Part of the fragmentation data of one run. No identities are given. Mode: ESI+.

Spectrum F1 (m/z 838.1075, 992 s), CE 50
{"peaks": [[426.1766, 78], [582.7698, 90], [686.2192, 100]]}

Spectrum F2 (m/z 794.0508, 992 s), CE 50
{"peaks": [[110.0716, 100], [333.1949, 74]]}

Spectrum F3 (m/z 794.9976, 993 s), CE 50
{"peaks": [[84.0809, 86], [110.0716, 100], [110.9613, 51], [120.0814, 75], [257.3187, 48], [370.7658, 45], [763.8075, 44]]}

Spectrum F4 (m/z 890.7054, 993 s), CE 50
{"peaks": [[466.2758, 25], [467.1910, 27], [524.2517, 32], [546.2592, 26], [553.3095, 46], [554.2872, 27], [637.3354, 33], [654.3571, 91], [655.3618, 30], [749.4417, 27], [767.4405, 100], [768.4467, 45], [772.4283, 38], [772.9297, 26], [813.4240, 26], [820.4877, 31], [866.5093, 38], [867.4957, 31]]}

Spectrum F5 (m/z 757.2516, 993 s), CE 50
{"peaks": [[413.2170, 29], [467.1902, 37], [553.3131, 57], [610.2917, 39], [654.3566, 100], [655.3561, 47], [693.3900, 37], [737.3860, 37], [750.4318, 40], [755.4078, 49]]}

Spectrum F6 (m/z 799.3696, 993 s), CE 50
{"peaks": [[590.3413, 33], [637.3273, 38], [654.3611, 100], [656.3682, 44], [767.4429, 92], [797.2140, 46], [799.3722, 49]]}

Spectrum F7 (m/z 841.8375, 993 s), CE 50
{"peaks": [[425.2149, 23], [467.1897, 48], [497.2143, 22], [524.2422, 33], [538.2252, 22], [553.3107, 44], [621.3491, 25], [637.3347, 34], [654.3589, 100], [655.3596, 50], [656.3676, 24], [726.3882, 24], [750.4335, 23], [767.4449, 78], [768.4500, 51], [772.4217, 29], [820.4815, 41], [828.4438, 26]]}

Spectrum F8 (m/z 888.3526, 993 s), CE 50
{"peaks": [[110.0710, 100], [120.0812, 47], [129.1028, 43], [427.2519, 15], [506.0031, 14]]}

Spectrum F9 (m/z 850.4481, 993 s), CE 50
{"peaks": [[714.3647, 100]]}

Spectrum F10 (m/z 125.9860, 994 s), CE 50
{"peaks": [[45.8149, 48], [45.8844, 56], [46.3130, 57], [47.7393, 47], [50.8950, 47], [62.5897, 49], [85.4858, 62], [108.0445, 100], [121.3816, 51]]}

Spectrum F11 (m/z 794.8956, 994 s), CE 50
{"peaks": [[402.0798, 66], [419.3205, 62], [441.3617, 83], [445.1925, 73], [445.5512, 100], [457.3642, 73], [463.1058, 76], [464.4351, 67], [493.9680, 69], [530.1533, 86], [547.4941, 67], [558.6720, 70], [588.9386, 92], [739.0187, 83], [749.0002, 69], [755.3954, 84]]}

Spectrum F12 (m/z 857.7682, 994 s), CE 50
{"peaks": [[746.6941, 100]]}

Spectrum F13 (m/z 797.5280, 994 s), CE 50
{"peaks": [[441.1967, 25], [467.1895, 37], [484.2887, 27], [538.2252, 31], [546.2562, 32], [553.3058, 47], [592.3228, 27], [636.8427, 26], [654.3602, 100], [655.3574, 32], [656.3589, 33], [749.4419, 43], [750.4351, 30], [767.4423, 81], [768.4452, 39], [782.3943, 23], [794.6095, 24], [795.4193, 28]]}

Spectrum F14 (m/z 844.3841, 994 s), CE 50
{"peaks": [[553.3044, 87], [645.5939, 81], [654.3553, 84], [684.8868, 78], [767.4415, 81], [783.4432, 100]]}

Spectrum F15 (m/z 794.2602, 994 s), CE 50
{"peaks": [[84.0807, 67], [86.0962, 52], [110.0713, 100], [164.8777, 53], [183.9883, 55], [210.1548, 53]]}

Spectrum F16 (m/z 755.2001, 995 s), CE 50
{"peaks": [[94.3569, 100], [156.2228, 77], [171.6692, 68], [261.4333, 80], [667.7258, 80]]}

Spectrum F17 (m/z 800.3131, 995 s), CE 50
{"peaks": [[546.2534, 73], [583.4476, 66], [767.4386, 100]]}

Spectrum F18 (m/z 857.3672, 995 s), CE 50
{"peaks": [[445.4700, 93], [460.4601, 78], [488.6642, 83], [501.3704, 100], [561.8957, 88], [628.7022, 89], [646.7531, 82], [654.4105, 86], [675.8167, 98], [725.9258, 80], [765.7333, 81], [780.4099, 95]]}

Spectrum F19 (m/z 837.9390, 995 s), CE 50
{"peaks": [[110.0715, 100], [120.0804, 38], [129.1024, 58], [141.6570, 33], [228.4134, 37]]}

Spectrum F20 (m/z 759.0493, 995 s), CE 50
{"peaks": [[733.8611, 100]]}

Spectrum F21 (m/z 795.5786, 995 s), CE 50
{"peaks": [[84.0805, 59], [110.0717, 100], [120.0806, 36], [260.2782, 26]]}

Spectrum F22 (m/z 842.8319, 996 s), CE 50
{"peaks": [[494.2816, 30], [553.3074, 28], [637.3321, 36], [654.3589, 100], [749.4454, 48], [767.4375, 55], [775.4120, 33], [791.4163, 28], [820.4911, 30]]}

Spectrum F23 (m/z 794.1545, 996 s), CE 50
{"peaks": [[88.0295, 68], [94.1098, 81], [110.0715, 92], [120.0812, 100], [177.8594, 71], [297.7146, 65], [372.6769, 81], [477.5196, 85]]}

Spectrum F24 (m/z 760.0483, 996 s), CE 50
{"peaks": [[424.4902, 100]]}

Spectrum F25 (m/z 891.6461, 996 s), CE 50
{"peaks": [[467.1913, 36], [477.2529, 31], [497.2136, 46], [553.3079, 56], [621.3495, 30], [631.0121, 34], [654.3589, 100], [655.3641, 37], [749.4362, 31], [767.4453, 68], [768.4283, 39], [772.9250, 32], [820.4785, 34], [822.1017, 30], [840.4402, 30], [866.4986, 45], [867.5006, 31], [885.9376, 33]]}

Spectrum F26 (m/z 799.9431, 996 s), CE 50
{"peaks": [[527.8011, 95], [654.3671, 100], [768.4416, 91]]}

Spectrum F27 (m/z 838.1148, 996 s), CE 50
{"peaks": [[110.0715, 100], [120.0807, 43], [129.1025, 43], [553.1083, 28]]}

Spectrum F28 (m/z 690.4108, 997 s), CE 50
{"peaks": [[84.0809, 57], [110.0711, 100], [120.0809, 33], [129.1028, 39], [152.1645, 29], [343.3567, 30]]}

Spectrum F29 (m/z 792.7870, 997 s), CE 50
{"peaks": [[110.0721, 100], [174.1558, 88], [176.0632, 81], [281.7346, 90]]}

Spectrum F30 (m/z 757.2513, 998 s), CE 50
{"peaks": [[441.1902, 33], [450.2701, 29], [467.1894, 40], [484.2831, 25], [538.2178, 33], [553.3137, 39], [636.8575, 43], [637.3189, 56], [654.3582, 100], [655.3569, 47], [693.3852, 42], [742.4053, 33], [751.3897, 40]]}

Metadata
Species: Homo sapiens (uninfected)
MS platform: Thermo Orbitrap Exploris 240
Health: uninfected
Treatment: vehicle (DMSO)
Material: red blood cells
Time: 12 h
Sample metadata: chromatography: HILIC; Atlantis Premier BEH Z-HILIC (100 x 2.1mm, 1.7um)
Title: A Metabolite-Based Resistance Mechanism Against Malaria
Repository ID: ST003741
